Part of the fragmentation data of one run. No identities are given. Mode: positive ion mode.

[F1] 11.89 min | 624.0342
strong (>30%): 622.029
medium (5-30%): 477.987 540.004
weak (<5%): 331.952 393.970 413.976 415.972 455.987 475.993 558.015 624.033

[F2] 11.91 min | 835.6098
strong (>30%): 835.609
medium (5-30%): 184.073
weak (<5%): 121.089 136.077 185.074 255.152 265.261 268.150 283.020 297.080 341.301 435.267 462.470 489.674 550.319 582.686 651.529 652.535 653.542 655.935 723.390 813.170

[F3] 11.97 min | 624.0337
strong (>30%): 622.029
medium (5-30%): 477.989 540.005
weak (<5%): 393.970 413.974 415.973 455.987 475.994 558.016 624.034

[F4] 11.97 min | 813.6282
strong (>30%): 184.074
medium (5-30%): 129.076 133.086 146.981 177.111 185.075 221.138 257.247 301.272 341.312 627.531 628.543 629.547 630.554 810.602 811.599
weak (<5%): 132.074 167.077 196.146 255.050 605.548 725.386

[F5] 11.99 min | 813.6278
strong (>30%): 184.072
medium (5-30%): 127.147 133.087 169.193 177.111 185.077 207.995 213.223 221.136 257.250 301.271 627.536 629.552 630.546 810.593 811.600
weak (<5%): 59.054 124.999 159.124 175.142 225.178 631.542

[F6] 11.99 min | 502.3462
strong (>30%): 499.390 500.357 500.400 502.344
medium (5-30%): 118.957 123.965 135.975 149.061 177.110 177.791 184.892 198.934 201.124 244.129 246.061 258.935 289.157 334.195 365.700 401.750 416.027 436.720

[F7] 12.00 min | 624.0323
strong (>30%): 622.029
medium (5-30%): 540.005
weak (<5%): 331.953 393.969 413.976 415.970 455.985 475.994 477.989 558.015 624.033

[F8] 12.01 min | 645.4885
strong (>30%): 645.490
weak (<5%): 115.963 140.035 158.982 193.927 310.160 328.992 335.204 339.037 359.210 361.277 374.860 387.250 458.801 483.395 485.464 519.316 519.941 522.428 522.710 587.455 596.776

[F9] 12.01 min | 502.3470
strong (>30%): 499.394 500.396 502.347
medium (5-30%): 104.944 136.962 137.926 211.880 215.223 287.274 289.763 291.168 331.206 333.189 334.219 353.099 364.260 399.275 402.755 406.057 421.245 499.478 500.354

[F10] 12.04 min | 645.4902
strong (>30%): 645.490
weak (<5%): 142.011 154.992 158.987 187.042 188.013 195.921 213.045 213.934 215.926 224.111 264.268 311.198 319.255 348.163 369.350 373.207 446.083 491.514 569.295 582.336 601.813

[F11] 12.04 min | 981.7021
strong (>30%): 981.703
medium (5-30%): 138.057 198.127 200.144 433.263 488.030 569.219 610.195 683.215 689.506 761.501 767.002 804.679 806.670 817.888
weak (<5%): 179.132 222.078 283.142 499.216 687.936 751.049 954.992

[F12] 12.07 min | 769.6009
strong (>30%): 184.074
medium (5-30%): 110.074 117.092 137.146 141.160 150.109 164.921 169.192 177.110 184.107 185.071 187.083 195.006 197.224 210.044 213.219 257.246 302.279 329.223 422.074 429.172 629.556

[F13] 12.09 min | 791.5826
strong (>30%): 184.073 791.584
medium (5-30%): 185.075 603.534 605.550 606.552
weak (<5%): 125.000 607.554 788.618 789.611

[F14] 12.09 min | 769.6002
strong (>30%): 184.072
medium (5-30%): 111.115 113.136 124.996 131.107 136.075 161.084 169.193 175.098 177.113 178.117 199.026 235.154 257.248 302.271 361.298 378.162 459.875 507.408 534.786 540.533 573.534

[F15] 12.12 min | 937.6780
strong (>30%): 937.678
weak (<5%): 129.101 130.065 136.075 146.103 172.081 175.138 217.079 239.249 259.166 293.146 302.283 397.265 400.178 457.248 517.171 565.942 600.877 604.537 657.254 675.640 712.499

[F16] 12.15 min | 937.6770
strong (>30%): 937.677
weak (<5%): 111.092 113.129 123.117 142.168 169.201 174.115 186.075 220.124 240.130 382.173 391.218 409.911 459.529 503.163 584.256 606.650 641.375 710.266 782.910 841.563 934.751

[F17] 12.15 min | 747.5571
strong (>30%): 184.073 747.557
medium (5-30%): 185.073 605.550 606.554
weak (<5%): 120.081 166.066 243.080 266.117 301.129 318.063 351.256 417.098 419.325 425.388 435.002 559.727 560.254 583.939 650.960 672.719 745.625

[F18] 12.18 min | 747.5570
strong (>30%): 184.073 747.560
weak (<5%): 76.955 97.104 184.903 185.074 186.139 213.216 318.268 339.289 340.290 355.182 424.896 480.275 605.546 606.553 611.305 616.595 628.548 665.323 685.480 745.624

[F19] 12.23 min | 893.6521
strong (>30%): 893.650
weak (<5%): 120.083 130.067 161.119 169.191 198.967 213.218 224.141 254.156 275.257 305.161 329.241 425.864 438.159 459.282 510.296 513.606 675.031 728.151 756.567 793.895 875.905

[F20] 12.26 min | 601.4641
strong (>30%): 601.464
weak (<5%): 113.962 125.143 174.788 184.884 210.927 228.946 231.764 239.133 240.010 254.007 271.118 279.960 301.185 368.984 386.101 438.321 471.426 472.385 494.670 502.687 514.382

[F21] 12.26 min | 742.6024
strong (>30%): 184.073
medium (5-30%): 124.997 169.193 173.126 175.132 191.128 195.048 213.218 214.219 301.271 367.325 460.890 464.670 603.539 606.548
weak (<5%): 162.908 184.109 241.910 243.239 277.230 288.128 610.947

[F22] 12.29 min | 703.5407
strong (>30%): 184.075 703.540
medium (5-30%): 185.074 338.196 339.290
weak (<5%): 124.998 127.992 142.018 163.085 188.008 229.924 237.221 249.861 339.198 375.230 409.344 466.352 468.721 524.459 637.252 659.491 670.270

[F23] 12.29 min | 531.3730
strong (>30%): 531.372
medium (5-30%): 129.976 133.088 135.123 177.031 184.095 200.997 273.917 301.319 333.198 334.194 358.777 380.750 381.211 395.094 402.832 431.165 448.750 477.267 499.854 524.372 529.430

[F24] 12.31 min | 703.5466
strong (>30%): 703.547
medium (5-30%): 184.077
weak (<5%): 85.081 167.143 175.136 185.082 247.247 336.185 337.283 338.203 339.298 340.296 341.204 410.783 506.843 521.528 560.790 565.554 572.896 583.089 616.590 640.485

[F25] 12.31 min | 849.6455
strong (>30%): 849.645
weak (<5%): 90.068 169.133 184.076 238.153 249.126 350.230 363.295 370.365 373.228 452.228 528.487 532.705 545.048 563.113 578.094 604.581 618.314 661.629 846.747 847.483 847.852

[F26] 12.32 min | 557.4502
strong (>30%): 557.450
medium (5-30%): 102.069 112.040 133.048 133.101 139.034 144.951 156.987 184.079 186.970 197.051 257.035 342.020 369.337 372.042 441.154 464.038 466.199 479.103 500.669 538.533 555.338

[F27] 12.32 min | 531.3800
strong (>30%): 531.380
medium (5-30%): 175.039 221.982 224.153 225.127 227.067 260.078 263.139 326.790 331.185 337.042 366.991 372.242 373.970 377.217 378.802 392.125 403.232 419.224 448.318 448.705 529.525

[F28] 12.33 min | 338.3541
strong (>30%): 93.074 95.089 100.079 107.089 109.104 114.096 121.106 128.110 135.121 139.118 142.127 149.136 191.186 233.232 296.341 303.311 338.354
medium (5-30%): 123.124 125.101 126.104 153.133 163.152

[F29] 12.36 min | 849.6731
strong (>30%): 849.673
weak (<5%): 126.061 129.072 129.108 131.120 136.133 139.146 158.112 165.175 177.121 187.061 196.179 233.150 240.186 300.037 405.279 429.192 484.061 484.420 583.958 607.272 685.022

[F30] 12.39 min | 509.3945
strong (>30%): 142.949 509.396
medium (5-30%): 86.966 91.921 149.109 185.094 193.174 205.095 237.161 257.269 289.180 290.179 302.037 302.300 309.014 331.146 377.254 378.950 385.293 400.970 471.377 506.375

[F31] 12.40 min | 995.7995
strong (>30%): 995.797
medium (5-30%): 95.095 133.094 146.993 158.974 172.168 195.138 199.115 231.078 235.157 329.260 388.956 406.979 472.871 479.251 594.583 617.632 666.410 713.256 782.662 798.743 985.652

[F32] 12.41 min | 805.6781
strong (>30%): 805.677
medium (5-30%): 184.090
weak (<5%): 98.989 124.110 150.009 155.852 266.026 267.019 389.342 390.313 458.335 474.056 479.068 491.681 504.060 506.411 577.574 578.212 630.070 634.289 717.341 774.256

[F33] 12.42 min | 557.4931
strong (>30%): 557.490
weak (<5%): 125.066 164.042 173.140 184.111 184.151 238.889 241.263 256.038 264.301 317.038 331.087 332.930 347.886 371.146 382.351 397.094 399.313 414.172 476.704 489.211 517.357

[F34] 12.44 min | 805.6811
strong (>30%): 805.683
medium (5-30%): 184.092
weak (<5%): 119.108 136.093 142.951 146.995 185.094 259.265 337.313 349.967 369.231 381.785 401.273 417.904 453.739 506.413 560.937 619.599 619.653 662.668 693.784 751.620

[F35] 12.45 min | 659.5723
strong (>30%): 659.573
medium (5-30%): 321.278 478.367 502.556 520.563 656.015
weak (<5%): 142.951 157.123 184.091 233.127 264.298 291.107 355.245 375.218 431.471 434.309 450.324 504.049 557.275 572.364 656.519 657.550

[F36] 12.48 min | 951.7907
strong (>30%): 951.792
weak (<5%): 109.116 148.003 169.213 197.245 227.120 292.122 305.999 360.359 376.930 410.412 426.022 430.910 502.172 537.704 543.917 605.596 694.822 783.653 810.694 811.688 920.340

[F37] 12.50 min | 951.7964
strong (>30%): 951.793
weak (<5%): 105.121 117.107 134.103 161.983 184.093 188.102 214.251 221.170 239.198 264.886 420.903 484.939 493.910 565.521 632.449 640.207 780.939 790.221 795.522 810.712 861.301

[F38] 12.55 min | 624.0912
strong (>30%): 622.087
medium (5-30%): 478.031 540.055
weak (<5%): 331.982 394.007 416.008 456.029 476.038 558.066 624.090

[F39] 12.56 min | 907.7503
strong (>30%): 907.749
medium (5-30%): 605.597
weak (<5%): 133.117 139.161 147.130 161.177 184.088 214.236 258.291 264.304 283.046 284.843 304.028 306.008 452.809 460.012 539.355 550.870 577.565 627.605 639.564 905.830

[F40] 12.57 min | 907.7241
strong (>30%): 907.725
medium (5-30%): 305.999
weak (<5%): 134.103 184.088 195.112 257.275 283.037 284.040 305.274 306.996 323.959 332.926 341.331 443.683 495.165 577.528 604.321 605.587 625.745 629.574 744.373 847.873

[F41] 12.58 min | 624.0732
strong (>30%): 622.068
medium (5-30%): 478.018 540.038
weak (<5%): 331.975 393.996 456.015 476.021 558.050 624.072

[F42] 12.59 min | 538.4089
strong (>30%): 538.411
medium (5-30%): 141.008 157.115 171.003 184.085 264.974 285.983 294.033 297.023 318.154 318.825 331.053 369.775 377.235 378.108 378.774 391.093 447.318 449.025 494.135 502.544 536.356

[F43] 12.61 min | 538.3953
strong (>30%): 538.393
medium (5-30%): 181.058 184.080 192.068 218.093 233.902 250.085 255.018 261.012 262.262 272.960 296.003 308.268 324.041 334.999 345.681 378.084 378.699 447.309 464.126 514.225 536.348

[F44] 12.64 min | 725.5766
strong (>30%): 146.986 542.505 666.503 667.505 725.575
medium (5-30%): 184.079 264.276 280.268 502.509 520.520 543.511 544.514 668.504
weak (<5%): 147.989 185.083 206.060 212.761 276.011 337.117 389.271 422.339 522.535

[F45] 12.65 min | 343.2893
strong (>30%): 184.075 264.272
medium (5-30%): 84.906 109.100 121.109 125.001 158.959 166.064 176.986 183.188 185.076 224.883 265.274 341.146 341.365
weak (<5%): 94.068 116.982 154.018 174.990 190.875 247.242 259.105

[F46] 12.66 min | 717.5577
strong (>30%): 184.075 717.556
medium (5-30%): 264.273 265.253 282.285 339.293 542.503
weak (<5%): 73.887 123.119 190.025 206.093 281.306 290.099 308.302 310.316 446.194 474.372 477.190 538.517 538.689 543.497 666.486

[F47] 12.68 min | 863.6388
strong (>30%): 863.641
medium (5-30%): 184.074 577.514 603.536 725.551
weak (<5%): 147.116 155.173 222.007 283.996 504.354 522.531 527.209 542.497 602.538 605.547 606.550 639.283 660.586 666.485 674.648 682.711 726.552

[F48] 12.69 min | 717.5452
strong (>30%): 184.072 717.547
medium (5-30%): 168.065 264.270 265.248 265.271 282.278 315.689 319.340 339.286 340.294 496.311 599.528 698.539
weak (<5%): 124.999 172.104 236.075 309.297 353.306 445.000 521.524 703.589

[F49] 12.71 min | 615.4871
strong (>30%): 615.487
medium (5-30%): 264.280 339.258 613.466
weak (<5%): 149.019 155.053 171.039 177.113 184.071 214.001 222.926 223.137 225.044 289.980 320.970 341.318 367.204 455.989 489.148 558.015 562.527 587.512

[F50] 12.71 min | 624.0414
strong (>30%): 622.038
medium (5-30%): 477.997 540.012
weak (<5%): 393.976 413.983 415.980 455.993 475.998 541.014 558.022 624.041

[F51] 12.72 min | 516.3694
strong (>30%): 184.077 516.371
medium (5-30%): 133.977 142.027 172.005 184.887 195.008 214.120 224.058 229.280 237.121 253.086 270.010 320.999 323.193 329.192 330.976 344.716 349.104 361.112 406.359 505.346

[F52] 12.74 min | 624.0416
strong (>30%): 622.037
medium (5-30%): 477.993 540.012
weak (<5%): 331.956 393.977 415.978 455.994 475.999 558.023 624.040

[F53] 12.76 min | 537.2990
strong (>30%): 537.301
medium (5-30%): 112.998 129.087 149.138 191.039 199.876 219.990 243.132 244.000 248.975 261.884 264.268 290.983 316.043 322.989 325.158 339.205 378.739 392.242 395.080 401.396 535.312

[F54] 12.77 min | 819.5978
strong (>30%): 184.071 819.599
medium (5-30%): 167.138 185.073 498.479 631.560 633.562 639.490
weak (<5%): 95.087 135.114 198.053 241.940 263.240 290.977 329.203 416.214 622.030 634.583 634.701 636.575 640.900 815.532

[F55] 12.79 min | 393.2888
strong (>30%): 149.019 393.289
medium (5-30%): 134.991 141.024 142.998 150.024 151.025 158.993 167.034 170.989 173.005 174.987 176.999 181.047 184.980 187.028 191.017 199.024 203.024 209.083 264.256 313.167

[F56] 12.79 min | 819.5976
strong (>30%): 184.070 819.600
medium (5-30%): 185.073 341.289 631.553 632.550 633.566 634.570 635.571
weak (<5%): 265.117 285.802 414.310 427.938 446.222 446.822 518.301 605.494 606.548 622.040 749.734 781.495 815.606

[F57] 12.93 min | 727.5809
strong (>30%): 184.075
medium (5-30%): 146.984 544.510 668.512 669.518 727.590
weak (<5%): 125.001 163.042 184.105 185.075 337.279 367.933 392.301 458.740 477.312 522.533 542.500 543.502 543.712 546.520 666.493 725.567

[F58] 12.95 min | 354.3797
strong (>30%): 184.076 284.297 354.380
medium (5-30%): 115.972 125.002 185.079 256.266 264.275 265.278 285.302 331.140
weak (<5%): 87.107 98.982 104.107 110.103 135.114 144.144 183.999 189.010 200.204 225.194 271.165

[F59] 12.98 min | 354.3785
strong (>30%): 184.077 354.378
medium (5-30%): 104.114 109.103 121.105 125.003 185.078 256.267 264.271 265.275 284.303
weak (<5%): 110.108 156.994 187.086 199.027 203.112 228.161 244.028 254.161 314.273 325.160 328.841

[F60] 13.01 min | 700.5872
strong (>30%): 184.077 264.274
medium (5-30%): 252.273 265.279 282.286 520.521
weak (<5%): 75.978 117.045 117.939 185.081 185.106 195.074 207.032 209.119 266.294 266.330 339.288 502.506 521.522 581.141 682.564 684.580

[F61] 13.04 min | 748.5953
strong (>30%): 184.075
medium (5-30%): 125.000 146.985 185.078 186.077 190.908 313.274 339.298 603.977 605.552 606.557 607.556 748.595
weak (<5%): 97.102 149.133 151.148 190.938 265.252 358.201 364.280 638.266 745.532

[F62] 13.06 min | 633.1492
strong (>30%): 633.147
medium (5-30%): 134.102 175.153 178.024 223.064 225.057 226.052 250.264 267.996 269.236 285.000 299.064 300.064 331.192 355.076 356.069 357.066 411.091 442.217 630.014 631.447 631.486

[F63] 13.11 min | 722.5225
strong (>30%): 184.076 359.264
medium (5-30%): 117.077 131.088 135.119 137.102 143.089 168.097 171.122 184.107 184.126 185.080 186.085 197.119 203.160 211.152 279.271 290.961 361.268 364.269 581.489 651.430

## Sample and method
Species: Homo sapiens
Acquired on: maXis
Preparation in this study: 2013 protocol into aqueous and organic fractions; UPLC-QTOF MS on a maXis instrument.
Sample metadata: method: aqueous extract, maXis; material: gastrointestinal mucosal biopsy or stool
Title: Human dataset
Keywords: Human, Gastrointestinal tract
Repository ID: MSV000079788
